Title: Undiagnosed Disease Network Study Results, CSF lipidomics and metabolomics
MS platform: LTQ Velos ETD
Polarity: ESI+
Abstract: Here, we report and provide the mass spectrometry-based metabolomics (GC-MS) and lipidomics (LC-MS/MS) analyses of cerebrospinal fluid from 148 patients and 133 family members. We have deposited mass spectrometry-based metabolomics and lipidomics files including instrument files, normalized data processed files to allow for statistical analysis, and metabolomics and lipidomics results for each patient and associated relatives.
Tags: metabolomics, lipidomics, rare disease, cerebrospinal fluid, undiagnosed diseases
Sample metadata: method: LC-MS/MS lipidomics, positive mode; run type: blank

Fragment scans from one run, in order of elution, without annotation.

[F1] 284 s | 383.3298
95.0615 0.056
107.0670 0.076
109.1027 0.035
135.1340 0.099
137.1218 0.042
147.1673 0.034
149.0629 0.047
157.0729 0.076
163.2131 0.092
171.0922 0.040
177.2206 0.047
179.0388 0.049
215.0690 0.043
229.2430 0.033
241.0302 0.063
247.1703 0.111
253.1619 0.089
259.0763 0.140
268.9734 0.043
271.2668 0.083
277.2090 0.051
284.8771 0.269
323.0742 0.184
325.1673 0.067
337.0764 0.083
347.3291 0.101
365.1803 1.000
366.2177 0.121

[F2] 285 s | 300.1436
97.0104 0.019
108.9452 0.038
111.0841 0.027
114.0013 0.024
123.0261 0.014
127.9078 0.015
131.8697 0.036
173.1063 0.027
181.0029 0.029
186.1815 0.025
188.0793 0.027
197.0905 0.024
199.0128 0.029
200.0643 0.030
216.1432 0.019
218.1417 0.013
226.1343 0.017
228.9525 0.018
237.1611 0.020
241.9656 0.069
256.1291 0.022
258.1528 0.025
265.1555 0.060
266.9296 0.024
271.8520 0.031
282.1271 0.222
283.0463 0.330
300.1411 1.000

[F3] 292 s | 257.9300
70.9544 0.074
99.0098 0.039
104.1103 0.134
109.0809 0.029
115.9864 0.065
120.0550 0.063
125.0062 0.027
127.0051 0.108
131.0609 0.075
136.0966 0.022
145.1653 0.061
163.1420 0.040
167.2159 0.124
169.2035 0.023
170.0895 0.135
182.9187 0.030
184.1694 0.063
185.1304 0.184
191.0017 0.030
196.8092 0.116
199.9681 0.043
205.1435 0.057
211.0262 0.118
212.1456 0.133
217.1172 0.294
223.1757 0.113
234.8413 0.096
241.1832 1.000

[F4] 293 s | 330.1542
84.0474 0.047
123.0667 0.029
124.0459 0.043
145.1094 0.131
168.9694 0.032
185.9709 0.138
197.1340 0.095
207.1315 1.000
230.1036 0.026
231.0919 0.061
239.2348 0.051
245.1682 0.068
254.1771 0.046
257.0954 0.027
258.2180 0.089
266.9309 0.180
268.2992 0.436
269.2158 0.318
269.9561 0.127
272.2643 0.090
288.2892 0.077
294.9171 0.103
298.0308 0.051
312.2946 0.193
313.2795 0.295
314.0979 0.052
315.2319 0.028
316.0225 0.043

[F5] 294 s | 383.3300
95.1160 0.041
107.0943 0.039
134.9753 0.031
137.0809 0.044
157.1045 0.104
163.1731 0.049
175.2186 0.030
183.1824 0.031
187.1980 0.028
197.1091 0.031
245.3027 0.035
251.2820 0.031
253.2747 0.048
259.2716 0.115
265.1499 0.029
267.2110 0.041
271.2449 0.046
284.8449 0.124
285.7327 0.046
295.2643 0.034
322.9916 0.110
324.0602 0.030
325.1344 0.039
347.2151 0.046
351.2426 0.040
365.1858 0.921
366.1973 0.121
383.3270 1.000

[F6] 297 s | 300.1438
79.0523 0.030
134.9827 0.072
136.9663 0.022
147.1161 0.048
152.0363 0.036
155.9462 0.039
168.1490 0.156
179.2075 0.050
201.1548 0.022
210.2176 0.098
223.1482 0.071
226.1602 0.068
227.1604 0.078
236.2735 0.035
240.1229 0.069
241.2426 0.040
242.1874 0.096
244.1020 0.040
254.2918 0.136
255.2922 0.027
256.8645 0.062
258.2216 0.043
263.7817 0.018
264.8880 0.039
273.1321 0.028
282.1347 0.675
283.1460 1.000
284.1534 0.050

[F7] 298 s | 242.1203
105.9801 0.038
113.0561 0.097
114.0863 0.022
123.1079 0.088
130.1168 0.144
131.9925 0.017
134.1142 0.020
135.0931 0.146
136.9884 0.029
141.0355 0.095
142.0843 0.183
144.0073 0.029
150.1140 0.037
154.1126 0.034
166.9574 0.034
169.0972 0.312
177.9554 0.062
182.1247 0.476
184.8865 0.112
186.1470 0.194
196.2032 0.240
200.0284 0.353
205.8021 0.157
207.1747 0.086
224.1683 1.000
225.1586 0.581

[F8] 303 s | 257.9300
85.0677 0.051
111.0156 0.025
128.0937 0.029
128.8490 0.106
133.0796 0.061
133.9959 0.021
141.0250 0.051
143.0875 0.071
144.9459 0.018
147.1113 0.050
151.9758 0.038
153.0095 0.026
155.0913 0.124
161.1453 0.064
163.1145 0.054
171.1390 0.025
173.1004 0.029
198.0005 0.036
199.1863 0.087
202.1140 0.038
209.2030 0.018
215.1009 0.088
217.0190 0.252
222.1433 0.024
225.2768 0.046
230.0830 0.024
240.1477 0.184
241.2237 1.000

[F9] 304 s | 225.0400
105.0333 0.061
124.0870 0.031
125.0705 0.041
164.9295 0.058
165.0546 0.112
165.0887 0.028
166.0590 0.036
166.9572 0.365
179.1059 0.047
206.1519 0.024
207.1500 0.040
209.0286 1.000
211.0076 0.155

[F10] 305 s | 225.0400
95.1302 0.016
99.0802 0.031
109.1228 0.020
111.0684 0.057
115.9950 0.023
122.9894 0.037
124.1081 0.072
125.0186 0.034
126.9996 0.026
138.8164 0.016
143.1417 0.099
161.1905 0.035
165.0840 0.106
167.1049 0.025
179.0530 0.117
181.0822 0.012
183.1458 0.093
183.9585 0.010
189.1030 0.132
193.1270 0.041
197.1993 0.091
207.0759 0.533
208.9112 1.000
211.0437 0.193

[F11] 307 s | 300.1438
106.1385 0.077
108.9921 0.076
123.1014 0.054
127.9508 0.082
147.1318 0.074
155.0253 0.035
164.9674 0.229
167.9856 0.057
195.9409 0.072
199.2008 0.130
202.9963 0.036
213.2112 0.059
215.0467 0.123
227.0204 0.037
239.2132 0.102
239.8764 0.140
241.0168 0.112
245.0215 0.121
255.1433 0.052
256.1347 0.076
265.2858 0.163
268.2173 0.048
269.0445 0.115
270.0628 0.144
272.1090 0.042
281.3513 0.073
282.1540 0.572
283.0979 1.000

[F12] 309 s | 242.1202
95.0350 0.076
98.0034 0.067
110.0644 0.196
112.0511 0.138
121.0332 0.103
123.0463 0.101
130.1570 0.132
140.1101 0.075
142.0154 0.244
152.0551 0.174
153.8842 0.106
157.0088 0.155
157.9339 0.168
167.9782 0.269
171.1368 0.066
182.0331 0.444
184.0610 0.275
186.1032 0.111
194.2192 0.105
195.0876 0.063
196.1120 0.232
200.0290 0.549
200.9690 0.162
205.2562 0.079
214.1589 0.322
220.9904 0.066
224.0650 1.000
225.0382 0.382

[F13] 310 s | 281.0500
121.0789 0.030
123.0697 0.056
127.1267 0.058
138.9846 0.037
147.0488 0.048
149.0211 0.036
151.0664 0.053
158.9639 0.031
163.1357 0.027
165.1371 0.036
169.0049 0.041
175.2075 0.044
193.1758 0.029
200.8786 0.052
205.0372 0.128
206.1308 0.282
207.0588 0.515
217.1873 0.036
221.1878 0.152
222.0268 0.057
223.1064 0.075
235.1981 0.089
239.1722 0.075
245.1942 0.258
263.1086 1.000
265.1012 0.052
267.0201 0.034
281.0506 0.274

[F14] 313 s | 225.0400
105.0336 0.022
105.9726 0.012
108.1424 0.012
124.0864 0.021
127.9841 0.015
140.1479 0.011
164.9289 0.041
165.0543 0.068
165.0917 0.023
166.9572 0.235
179.1065 0.023
183.1125 0.017
192.1165 0.013
206.8289 0.014
207.1496 0.026
208.0329 0.019
209.0287 1.000
211.0076 0.164

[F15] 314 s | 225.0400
123.0787 0.034
125.1378 0.010
151.1908 0.015
164.9633 0.025
167.1875 0.011
179.2180 0.036
183.2039 0.037
197.2036 0.011
207.0956 0.219
208.9541 1.000
210.8979 0.136

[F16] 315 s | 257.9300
98.9859 0.070
111.0165 0.058
127.0090 0.027
136.0314 0.099
150.1832 0.105
154.9236 0.044
163.0845 0.151
170.0090 0.088
172.1609 0.102
174.0803 0.035
175.0388 0.127
187.0498 0.291
195.2012 0.037
196.9969 0.078
198.2476 0.038
199.1217 0.050
210.1666 0.031
212.1038 0.142
215.9839 0.066
216.9142 0.228
223.0901 0.088
224.7430 0.056
228.0941 0.025
229.2074 0.161
238.3015 0.143
239.2370 0.270
240.1832 0.866
241.1200 1.000

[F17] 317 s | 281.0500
109.1013 0.052
123.1266 0.159
127.0056 0.045
142.9793 0.039
149.0161 0.043
150.0252 0.072
151.0605 0.119
153.0982 0.031
161.1111 0.033
179.0464 0.037
193.0194 0.038
200.9716 0.040
204.9849 0.110
206.0870 0.324
207.1137 0.424
208.1884 0.036
221.2165 0.065
223.1909 0.073
227.1408 0.036
235.1256 0.207
239.0249 0.146
245.1693 0.243
245.9049 0.032
253.1710 0.037
262.0880 0.081
263.1086 1.000
264.0971 0.055
266.9611 0.078

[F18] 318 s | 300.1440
79.0925 0.063
139.0192 0.072
147.1948 0.059
164.9025 0.210
168.0380 0.061
169.0587 0.060
187.0670 0.047
188.1219 0.041
210.0138 0.072
212.0557 0.059
217.1013 0.046
226.2254 0.187
236.1338 0.105
239.1265 0.050
240.1253 0.059
241.1790 0.109
242.2185 0.150
245.0318 0.076
254.1624 0.050
255.2200 0.044
256.1177 0.078
258.0580 0.052
264.0949 0.059
265.2052 0.066
280.2768 0.066
282.1296 0.755
283.0650 1.000
283.9589 0.922

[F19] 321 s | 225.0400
105.0332 0.050
124.0858 0.046
125.0710 0.073
164.9292 0.058
165.0553 0.073
166.9572 0.410
209.0288 1.000
211.0073 0.079

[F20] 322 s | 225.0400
83.1191 0.025
99.0344 0.040
109.1035 0.025
113.0965 0.024
124.0703 0.036
125.0939 0.085
136.9986 0.108
138.9413 0.028
147.1286 0.019
149.1010 0.040
150.9985 0.029
161.1951 0.036
164.9835 0.094
166.1088 0.027
167.1768 0.062
179.1375 0.049
182.0980 0.085
184.1784 0.019
187.1518 0.039
189.2068 0.056
193.2497 0.030
194.9477 0.038
197.1888 0.108
207.1799 0.552
208.9777 1.000
211.0723 0.179
212.8650 0.017
221.9778 0.028

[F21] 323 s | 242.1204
58.0324 0.096
70.9904 0.033
85.0957 0.105
102.1101 0.034
106.1192 0.083
113.1265 0.438
114.0715 0.059
123.1187 0.044
123.9474 0.044
129.8689 0.072
140.8532 0.028
145.1019 0.031
151.0754 0.130
159.0812 0.047
165.9395 0.113
169.9824 0.039
172.1015 0.130
178.1553 0.097
181.2149 0.244
182.0935 0.633
185.9573 0.157
194.0920 0.193
196.1903 0.155
206.1664 0.416
214.1089 0.085
224.2662 1.000
225.1165 0.715
225.8459 0.028

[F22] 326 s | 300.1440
141.8171 0.027
164.8810 0.084
168.0537 0.055
170.0814 0.030
177.0819 0.031
186.0215 0.047
196.0583 0.055
200.0681 0.058
203.0431 0.053
210.1916 0.059
211.1264 0.093
211.9750 0.061
218.0993 0.044
229.1428 0.041
238.2324 0.027
240.1635 0.110
240.9284 0.046
245.0175 0.027
246.9449 0.040
254.3127 0.125
256.2856 0.041
257.9380 0.069
259.0419 0.033
264.2288 0.126
272.1819 0.025
282.2454 0.449
283.1953 1.000
284.0645 0.057

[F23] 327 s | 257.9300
85.0345 0.047
100.9623 0.097
103.0994 0.044
110.0892 0.068
131.9991 0.075
137.1029 0.159
140.1705 0.065
143.1010 0.032
145.0294 0.040
147.0855 0.061
151.1127 0.067
153.0430 0.055
168.1010 0.041
170.1019 0.109
184.1933 0.068
186.1939 0.039
192.0774 0.096
201.7917 0.073
210.0862 0.072
212.1181 0.104
213.9923 0.130
215.1404 0.059
216.2295 0.213
217.2164 0.063
229.1118 0.067
239.1563 0.445
240.1446 0.621
241.1354 1.000

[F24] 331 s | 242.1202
95.0289 0.018
97.0895 0.022
106.0534 0.033
112.0072 0.041
114.0614 0.035
128.0875 0.062
141.1577 0.070
142.9009 0.116
153.0339 0.024
164.1703 0.023
168.1800 0.014
169.1614 0.081
172.0768 0.035
178.0159 0.032
179.9662 0.095
182.1111 0.290
183.0074 0.023
197.1413 0.050
199.0918 0.012
200.0158 0.082
201.0043 0.016
207.1460 0.068
211.8470 0.040
213.1190 0.021
213.9374 0.065
223.0388 0.028
224.1252 1.000
225.1058 0.115

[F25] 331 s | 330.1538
124.0866 0.006
145.1042 0.075
165.1135 0.007
186.0580 0.120
207.1236 0.014
258.0979 0.013
268.2631 0.032
269.2662 0.012
330.1553 1.000

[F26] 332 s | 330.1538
126.1210 0.028
146.1798 0.042
155.0176 0.024
166.0461 0.024
169.0696 0.068
182.0457 0.024
185.9494 0.292
188.1019 0.056
192.2165 0.024
207.0674 1.000
210.0389 0.026
218.2205 0.029
224.0066 0.023
239.0976 0.026
244.8346 0.133
251.9200 0.023
268.1301 0.538
269.3124 0.320
270.1516 0.035
271.0144 0.068
272.1626 0.050
273.0516 0.030
277.2256 0.028
285.0987 0.037
310.9247 0.055
312.2504 0.235
313.0502 0.327
322.1181 0.059

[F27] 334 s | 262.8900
99.1008 0.017
104.9582 0.033
121.1270 0.031
123.0768 0.065
133.1749 0.027
135.1057 0.028
137.0492 0.043
140.0877 0.028
147.1070 0.036
149.1481 0.027
151.0539 0.019
160.1001 0.037
161.1180 0.029
162.8934 0.040
164.9047 0.160
171.2106 0.025
201.0883 0.058
203.2333 0.041
205.0074 0.066
216.0955 0.037
217.1471 0.095
219.1539 0.059
221.1490 0.046
227.1326 0.040
230.2767 0.023
235.1435 0.043
245.1417 1.000
246.1175 0.082

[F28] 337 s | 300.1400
82.0201 0.029
97.0755 0.195
108.0489 0.028
112.0214 0.032
160.1281 0.059
164.9751 0.031
167.9965 0.127
170.0864 0.085
171.1566 0.032
180.8437 0.036
182.1546 0.038
186.9394 0.270
202.2448 0.093
208.1976 0.177
212.1826 0.043
226.1605 0.038
228.2403 0.042
237.1250 0.033
240.1977 0.299
241.1339 0.232
242.1472 0.185
245.0116 0.115
256.2444 0.084
257.7824 0.063
260.1766 0.063
264.2939 0.121
282.2263 0.877
283.1068 1.000

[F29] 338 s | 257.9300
85.1080 0.067
98.9396 0.043
105.0744 0.022
111.1444 0.071
130.9274 0.032
137.9887 0.037
159.0807 0.080
161.1279 0.028
171.0114 0.040
173.2091 0.035
175.9488 0.029
177.0927 0.073
182.1023 0.026
192.0575 0.040
197.1902 0.174
198.2559 0.110
199.1020 0.103
212.2177 0.080
213.1494 0.087
214.1413 0.047
215.1022 0.086
216.8872 0.113
221.9843 0.093
222.9193 0.048
230.2569 0.069
239.1997 0.284
240.1438 0.802
241.1698 1.000

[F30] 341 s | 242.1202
108.9600 0.033
110.1500 0.040
112.0399 0.030
113.0331 0.030
128.0204 0.043
132.9965 0.044
151.1243 0.039
165.2159 0.072
168.1608 0.189
170.0651 0.073
179.1011 0.139
181.1387 0.103
182.0366 0.477
183.1224 0.126
184.1652 0.081
185.2162 0.039
186.2104 0.030
196.1401 0.042
197.0939 0.045
197.8336 0.084
199.2471 0.194
200.1489 0.172
201.0817 0.048
205.1398 0.031
206.1465 0.124
207.1077 0.064
224.1871 1.000
225.0860 0.152

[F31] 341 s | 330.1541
124.0866 0.007
145.1041 0.070
165.1129 0.008
186.0578 0.117
207.1239 0.015
258.0973 0.014
268.2630 0.037
269.2664 0.012
330.1550 1.000

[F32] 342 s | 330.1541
116.8971 0.025
123.0594 0.044
138.0375 0.037
147.0499 0.030
149.0998 0.021
163.1130 0.023
165.2055 0.026
184.1130 0.103
186.1355 0.192
205.0260 0.042
207.0683 1.000
213.1986 0.026
229.2104 0.043
245.2554 0.081
251.0611 0.023
253.0571 0.044
254.2740 0.049
258.1455 0.075
268.2938 0.825
269.3006 0.256
270.1271 0.051
271.0856 0.099
272.2675 0.200
284.2082 0.080
286.1868 0.045
310.0441 0.025
312.1504 0.216
313.0952 0.205

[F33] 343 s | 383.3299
81.1159 0.038
83.1096 0.048
123.1000 0.033
135.0292 0.039
136.9902 0.054
149.1033 0.034
157.1870 0.113
163.1676 0.072
165.0742 0.034
187.1555 0.036
227.2307 0.036
229.1684 0.037
239.1616 0.038
245.2972 0.038
247.2966 0.075
253.2083 0.039
269.1885 0.035
271.0565 0.090
281.3268 0.047
284.9766 0.156
295.1906 0.113
322.9424 0.171
324.0377 0.046
325.1770 0.085
326.8857 0.036
347.2429 0.064
365.2088 1.000
366.2281 0.184

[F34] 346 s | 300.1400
98.0671 0.065
106.1445 0.030
107.9785 0.072
111.1369 0.125
133.0080 0.074
138.1363 0.036
151.1697 0.066
153.1541 0.148
154.1722 0.043
157.0052 0.039
168.9600 0.057
193.1907 0.032
211.0464 0.063
221.9991 0.070
226.2668 0.047
236.1716 0.056
239.2458 0.162
240.1629 0.088
242.0214 0.123
248.2195 0.041
259.1171 0.020
264.1850 0.190
265.2938 0.110
266.1952 0.024
272.3365 0.066
282.1358 0.810
283.2889 1.000
284.1659 0.022

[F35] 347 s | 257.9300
87.0003 0.037
89.0516 0.053
95.0355 0.035
103.0871 0.031
111.0640 0.073
130.9925 0.034
140.1003 0.072
143.0172 0.031
154.9809 0.078
167.1367 0.029
170.1448 0.047
181.0511 0.064
181.9601 0.044
185.8079 0.037
198.1716 0.066
202.2185 0.049
213.1752 0.071
215.1326 0.054
216.0864 0.209
216.8476 0.035
223.2545 0.083
225.1830 0.157
226.1379 0.046
230.0901 0.034
231.1432 0.026
239.1029 0.145
240.1745 0.744
241.1500 1.000

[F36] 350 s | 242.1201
59.0651 0.085
81.0563 0.047
107.0735 0.027
110.0254 0.048
122.0515 0.203
124.1178 0.064
130.1038 0.103
136.0107 0.095
151.9521 0.032
154.0443 0.236
155.1151 0.026
160.1576 0.059
162.9588 0.101
166.9316 0.036
168.1545 0.016
180.1125 0.063
181.9624 0.732
182.9357 0.096
196.1106 0.021
197.0189 0.158
199.1861 0.192
200.1976 0.232
206.2308 0.203
207.2481 0.096
208.2652 0.016
215.1998 0.067
224.1047 1.000
225.2694 0.758

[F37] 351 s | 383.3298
107.1267 0.050
109.1243 0.072
121.0539 0.051
137.1397 0.073
157.0078 0.131
158.9875 0.057
163.0617 0.100
175.1624 0.054
229.2205 0.057
243.1587 0.073
247.2569 0.096
267.2615 0.095
271.2390 0.082
278.0087 0.055
281.3109 0.076
283.0614 0.060
285.0356 0.138
303.1172 0.093
309.3060 0.072
323.0784 0.248
327.1092 0.308
337.3588 0.088
339.2159 0.066
347.3859 0.112
351.2262 0.086
355.3248 0.075
365.2692 1.000
366.3420 0.154

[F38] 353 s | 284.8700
109.0951 0.091
123.1323 0.108
134.0184 0.054
135.1491 0.060
136.9805 0.118
142.1864 0.044
157.0773 0.108
164.1627 0.060
181.1037 0.087
196.9186 0.096
202.9156 0.046
207.0978 0.094
209.0638 0.057
210.1635 0.050
223.1616 0.071
224.1985 0.181
225.2425 0.437
226.2099 0.062
229.1706 0.152
237.2689 0.050
238.1258 0.090
239.2392 0.292
240.2126 0.078
243.2037 0.165
249.2056 0.093
251.2294 0.051
267.2189 1.000
268.1684 0.105

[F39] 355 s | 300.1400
97.1120 0.083
123.1028 0.220
125.9910 0.046
149.1696 0.062
154.0363 0.167
166.1030 0.194
168.0735 0.057
176.1133 0.082
184.0817 0.097
191.1718 0.086
193.1357 0.122
199.1739 0.064
200.9129 0.057
205.2187 0.160
208.9794 0.058
211.2546 0.073
214.9993 0.049
225.1641 0.042
240.2311 0.066
246.1936 0.044
251.2791 0.061
254.2717 0.149
259.1208 0.139
264.3004 0.172
265.1305 0.062
272.3172 0.065
282.2154 0.476
283.2092 1.000

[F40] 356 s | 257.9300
85.0096 0.115
98.9317 0.069
108.0280 0.059
121.9306 0.060
123.0434 0.054
138.1062 0.069
152.8866 0.069
165.2149 0.151
169.0510 0.092
182.2275 0.059
183.0874 0.058
186.2239 0.084
187.1625 0.066
196.0582 0.103
198.0559 0.168
202.2465 0.059
211.2523 0.056
213.0414 0.185
213.9501 0.060
215.0489 0.051
217.0105 0.120
221.1021 0.070
223.1030 0.116
225.2287 0.112
229.2483 0.100
239.1961 0.257
240.2682 0.480
241.1158 1.000

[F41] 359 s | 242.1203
71.0441 0.027
98.0555 0.032
100.1195 0.134
105.9499 0.058
113.0777 0.045
128.0561 0.035
130.0855 0.041
158.0960 0.035
166.1527 0.026
167.1429 0.039
168.0873 0.024
169.1720 0.119
172.0699 0.021
182.0070 0.570
183.1576 0.090
184.1101 0.052
187.1157 0.073
195.1393 0.025
196.0649 0.237
200.0942 0.202
201.0345 0.116
206.1886 0.225
207.0732 0.025
214.2578 0.060
217.1268 0.023
224.2321 1.000
224.9914 0.304
226.0536 0.112

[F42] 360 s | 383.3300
107.0092 0.055
136.9911 0.054
144.9755 0.040
157.0965 0.086
163.0411 0.140
170.9902 0.058
174.9894 0.051
193.0945 0.051
213.1339 0.040
219.1056 0.042
225.0561 0.055
247.1093 0.068
253.0726 0.118
267.1986 0.040
271.1619 0.093
284.8804 0.082
295.2078 0.051
301.0346 0.068
305.2697 0.041
309.1483 0.097
319.2788 0.043
323.0215 0.284
325.1165 0.072
337.3020 0.098
339.3029 0.059
347.3031 0.074
365.2350 1.000
366.1472 0.196

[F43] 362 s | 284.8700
109.0909 0.060
115.0999 0.148
123.0299 0.143
133.0829 0.095
137.0875 0.052
147.0423 0.056
155.1648 0.173
159.1422 0.068
179.1762 0.052
180.9503 0.095
187.2378 0.055
197.1782 0.205
203.1885 0.054
207.1539 0.135
210.8789 0.102
215.2621 0.066
222.0808 0.076
224.2419 0.059
225.1832 0.217
227.2085 0.133
239.2904 0.138
243.2073 0.190
248.1581 0.060
249.3127 0.052
253.2856 0.062
258.1339 0.062
267.1298 1.000
268.2592 0.104

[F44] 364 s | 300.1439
109.0249 0.018
111.0812 0.102
144.1653 0.029
165.0870 0.197
168.0053 0.073
171.1162 0.119
203.2262 0.113
205.1660 0.145
212.0578 0.247
215.1780 0.095
228.0252 0.043
241.1594 0.126
242.1146 0.083
245.2760 0.125
251.0051 0.033
253.2537 0.066
254.1919 0.047
255.2186 0.470
256.2008 0.109
264.1689 0.076
265.0697 0.111
272.1980 0.026
282.2560 0.668
283.0807 1.000
283.9178 0.046

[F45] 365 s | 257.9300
83.1125 0.067
98.0968 0.035
107.0558 0.061
125.0817 0.036
126.0586 0.058
131.0103 0.050
138.1659 0.055
157.1766 0.056
158.1064 0.108
171.0342 0.064
184.2039 0.096
186.1739 0.034
193.1909 0.041
199.1076 0.034
204.1060 0.046
211.2573 0.037
212.2605 0.144
213.0537 0.101
216.8444 0.039
222.2716 0.037
223.0974 0.070
230.1840 0.121
234.9668 0.034
239.2801 0.193
240.2967 0.326
241.1481 1.000
241.7654 0.044
256.1902 0.037

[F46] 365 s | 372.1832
186.0580 0.016
312.8355 0.009
329.8387 0.021
330.8464 0.024
347.8492 0.008
372.1839 1.000

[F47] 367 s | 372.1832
136.1706 0.104
186.2088 0.116
187.1295 0.068
238.1008 0.064
239.9632 0.098
248.1383 0.073
252.2046 0.082
259.1755 0.114
268.2270 0.319
269.2599 1.000
283.2663 0.068
286.9069 0.136
295.1348 0.077
299.1067 0.085
308.2141 0.099
309.1120 0.079
310.3433 0.090
312.1982 0.066
313.1527 0.166
314.3384 0.058
321.3611 0.070
328.8379 0.083
329.9395 0.536
331.0895 0.083
354.1425 0.841
355.2858 0.675
356.1325 0.375
356.9487 0.167

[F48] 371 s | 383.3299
109.1434 0.035
122.9918 0.072
137.1044 0.062
147.1161 0.056
157.1129 0.079
159.0720 0.066
179.0577 0.041
183.0583 0.044
199.0433 0.040
211.0504 0.080
231.1450 0.043
245.2937 0.044
250.9153 0.035
253.1225 0.093
259.2156 0.061
262.2317 0.039
284.7938 0.057
295.0843 0.042
298.9753 0.043
301.2683 0.037
309.2955 0.069
323.1611 0.219
325.1586 0.054
327.1126 0.046
337.1860 0.034
347.2572 0.065
365.2183 1.000
366.2262 0.166

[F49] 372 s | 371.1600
89.1051 0.019
122.9734 0.017
128.9491 0.034
133.0283 0.013
147.0344 0.020
158.9740 0.014
177.0552 0.016
231.2002 0.018
241.1667 0.021
248.0614 0.030
257.2685 0.017
259.1323 0.073
265.1078 0.013
268.2288 0.224
283.1104 0.015
286.1007 0.015
288.1753 0.013
297.1624 0.016
307.9540 0.014
311.2088 0.021
313.1693 0.020
325.2165 0.019
329.7564 0.032
335.0572 0.014
353.0952 0.114
354.1406 0.053
355.0349 1.000
356.8059 0.025

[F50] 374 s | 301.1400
137.1767 0.011
223.1591 0.042
233.2327 0.013
240.2102 1.000
240.9918 0.042
245.0101 0.046
255.3224 0.030
259.2404 0.019
265.2483 0.033
278.0556 0.012
283.0729 0.084
284.1852 0.035

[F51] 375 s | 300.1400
96.0799 0.024
123.1124 0.060
124.1191 0.117
128.0456 0.072
134.0586 0.066
147.1139 0.028
152.1060 0.042
168.1218 0.058
168.9507 0.038
172.1738 0.042
196.0282 0.097
206.1537 0.061
211.1007 0.083
214.8465 0.048
229.2553 0.023
237.2575 0.090
240.1155 0.125
241.2126 0.080
242.2812 0.023
248.9324 0.028
254.3198 0.093
259.1747 0.241
265.2654 0.220
270.0202 0.075
282.1808 0.515
283.1207 1.000
284.1637 0.146
285.2213 0.039
